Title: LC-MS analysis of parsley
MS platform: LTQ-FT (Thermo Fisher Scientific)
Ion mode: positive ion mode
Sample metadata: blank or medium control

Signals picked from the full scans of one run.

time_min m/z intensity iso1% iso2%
100.89 1252.154 8.8e3 - -
100.89 574.432 8.8e3 - -
100.89 584.453 8.7e3 - -
100.89 492.317 8.5e3 - -
100.89 804.548 7.7e3 - -
100.89 618.333 7.7e3 - -
100.89 382.244 7.0e3 - -
100.89 515.861 6.9e3 - -
100.89 574.324 4.8e3 - -
100.92 526.286 1.1e4 - -
100.92 502.374 9.8e3 - -
100.92 526.483 9.1e3 - -
100.92 548.344 8.7e3 - -
100.92 446.275 8.7e3 - -
100.92 954.646 8.5e3 - -
100.92 640.551 8.2e3 - -
100.92 1118.868 8.0e3 - -
100.92 429.261 8.0e3 - -
100.92 588.484 7.9e3 - -
100.92 482.312 7.3e3 - -
100.92 412.254 7.1e3 - -
100.92 648.396 7.1e3 - -
100.92 570.458 6.5e3 - -
100.92 656.474 6.0e3 - -
100.92 656.349 5.7e3 - -
100.95 640.560 1.1e4 - -
100.95 837.212 1.1e4 - -
100.95 608.365 9.7e3 - -
100.95 381.029 8.3e3 - -
100.95 642.531 8.2e3 - -
100.95 517.221 8.1e3 - -
100.95 450.788 8.1e3 - -
100.95 376.197 7.4e3 - -
100.95 448.539 7.3e3 - -
100.95 684.541 6.6e3 - -
100.95 620.328 5.1e3 - -
100.99 486.452 1.1e4 - -
100.99 356.452 9.9e3 - -
100.99 660.505 9.2e3 - -
100.99 538.286 8.8e3 - -
100.99 702.538 7.7e3 - -
100.99 542.479 7.6e3 - -
100.99 584.489 7.4e3 - -
100.99 340.285 7.3e3 - -
100.99 642.458 7.1e3 - -
100.99 678.371 6.9e3 - -
101.02 381.038 1.0e4 - -
101.02 556.297 8.1e3 - -
101.02 643.570 8.1e3 - -
101.02 392.314 8.0e3 - -
101.02 552.302 7.8e3 - -
101.02 502.272 6.6e3 - -
101.05 378.212 8.9e3 - -
101.05 590.354 8.4e3 - -
101.05 688.573 7.1e3 - -
101.05 343.266 6.4e3 - -
101.05 544.458 6.2e3 - -
101.05 578.355 5.0e3 - -
101.09 716.532 1.1e4 - -
101.09 518.713 8.9e3 - -
101.09 596.329 8.7e3 - -
101.09 632.350 8.3e3 - -
101.09 550.286 5.9e3 - -
101.09 702.480 5.1e3 - -
101.13 348.202 9.1e3 - -
101.13 714.590 8.9e3 - -
101.13 480.244 8.2e3 - -
101.13 610.345 7.8e3 - -
101.13 852.249 7.6e3 - -
101.17 538.323 9.8e3 - -
101.17 334.859 9.8e3 - -
101.17 658.511 7.5e3 - -
101.17 474.379 7.4e3 - -
101.17 684.579 7.4e3 - -
101.17 460.255 6.9e3 - -
101.21 544.421 1.1e4 - -
101.21 526.235 1.1e4 - -
101.21 452.286 9.1e3 - -
101.21 532.312 8.5e3 - -
101.21 526.432 8.0e3 - -
101.21 554.515 7.5e3 - -
101.21 496.312 6.9e3 - -
101.21 634.380 5.1e3 - -
101.21 642.573 4.9e3 - -
101.24 668.600 1.0e4 - -
101.24 622.344 1.0e4 - -
101.24 556.457 9.3e3 - -
101.24 952.846 8.8e3 - -
101.24 474.270 8.5e3 - -
101.24 552.338 8.1e3 - -
101.24 406.207 7.3e3 - -
101.24 844.088 7.3e3 - -
101.24 618.422 6.1e3 - -
101.28 420.260 1.1e4 - -
101.28 924.272 1.0e4 62 -
101.28 502.303 9.6e3 - -
101.28 618.458 8.4e3 - -
101.28 516.354 7.9e3 - -
101.28 516.426 7.8e3 - -
101.28 338.342 7.7e3 - -
101.28 616.354 7.2e3 - -
101.28 364.233 7.2e3 - -
101.28 574.359 6.5e3 - -
101.28 483.257 6.2e3 - -
101.31 586.344 1.1e4 - -
101.31 520.968 9.0e3 - -
101.31 490.265 9.0e3 - -
101.31 438.234 8.9e3 - -
101.31 686.521 7.7e3 - -
101.31 315.727 7.6e3 - -
101.31 576.375 7.0e3 - -
101.31 700.572 6.5e3 - -
101.35 380.228 1.1e4 - -
101.35 414.234 1.1e4 - -
101.35 612.521 9.9e3 - -
101.35 680.386 9.6e3 - -
101.35 628.442 8.5e3 - -
101.35 699.597 8.0e3 - -
101.35 656.582 7.8e3 - -
101.35 542.479 7.6e3 - -
101.35 440.250 7.1e3 - -
101.35 534.292 7.1e3 - -
101.38 484.400 1.1e4 - -
101.38 530.442 1.1e4 - -
101.38 951.844 9.8e3 - -
101.38 658.563 9.5e3 - -
101.38 518.333 7.3e3 - -
101.38 614.485 6.6e3 - -
101.38 614.428 6.2e3 - -
101.38 618.334 5.0e3 - -
101.42 600.484 1.0e4 - -
101.42 658.490 1.0e4 - -
101.42 1289.178 9.8e3 - -
101.42 336.321 9.8e3 - -
101.42 394.647 8.6e3 - -
101.42 443.225 8.3e3 - -
101.42 528.498 7.3e3 - -
101.42 482.317 6.8e3 - -
101.42 450.224 6.2e3 - -
101.45 356.465 1.1e4 - -
101.45 514.411 1.1e4 - -
101.45 495.441 8.9e3 - -
101.45 336.316 8.0e3 - -
101.45 546.328 8.0e3 - -
101.45 602.427 6.9e3 - -
101.45 642.531 5.7e3 - -
101.45 372.329 5.5e3 - -
101.48 556.494 7.0e3 - -
101.48 730.511 6.6e3 - -
101.48 526.483 6.5e3 - -
101.52 920.817 1.1e4 - -
101.52 520.312 9.9e3 - -
101.52 742.584 8.5e3 - -
101.52 672.505 7.8e3 - -
101.52 476.250 7.0e3 - -
101.52 700.604 5.4e3 - -
101.52 564.277 5.3e3 - -
101.55 614.339 1.1e4 - -
101.55 590.391 9.1e3 - -
101.55 516.232 8.8e3 - -
101.55 634.344 7.3e3 - -
101.55 453.431 6.7e3 - -
101.55 632.474 6.4e3 - -
101.58 488.271 1.1e4 - -
101.58 521.093 9.0e3 - -
101.58 954.861 8.7e3 - -
101.58 446.239 8.0e3 - -
101.58 494.260 7.2e3 - -
101.62 751.773 1.1e4 - -
101.62 645.584 1.0e4 - -
101.62 483.723 1.0e4 - -
101.62 582.313 9.6e3 - -
101.62 564.338 9.6e3 - -
101.62 394.653 9.5e3 - -
101.62 594.349 9.5e3 - -
101.62 712.573 9.5e3 - -
101.62 939.864 8.5e3 - -
101.62 544.297 8.4e3 - -
101.62 468.441 8.3e3 - -
101.62 488.286 8.3e3 - -
101.62 428.374 8.1e3 - -
101.62 450.233 7.0e3 - -
101.62 446.275 6.9e3 - -
101.62 702.516 6.9e3 - -
101.62 562.361 6.8e3 - -
101.62 499.252 6.5e3 - -
101.62 364.233 5.9e3 - -
101.62 500.395 5.6e3 - -
101.65 613.692 1.1e4 - -
101.65 578.318 1.0e4 - -
101.65 851.252 9.5e3 - -
101.65 616.479 9.3e3 - -
101.65 407.279 9.3e3 - -
101.65 366.212 8.8e3 - -
101.65 600.324 8.1e3 - -
101.65 592.370 7.9e3 - -
101.69 425.009 9.9e3 - -
101.69 542.442 9.9e3 - -
101.69 668.547 8.5e3 - -
101.69 438.234 8.1e3 - -
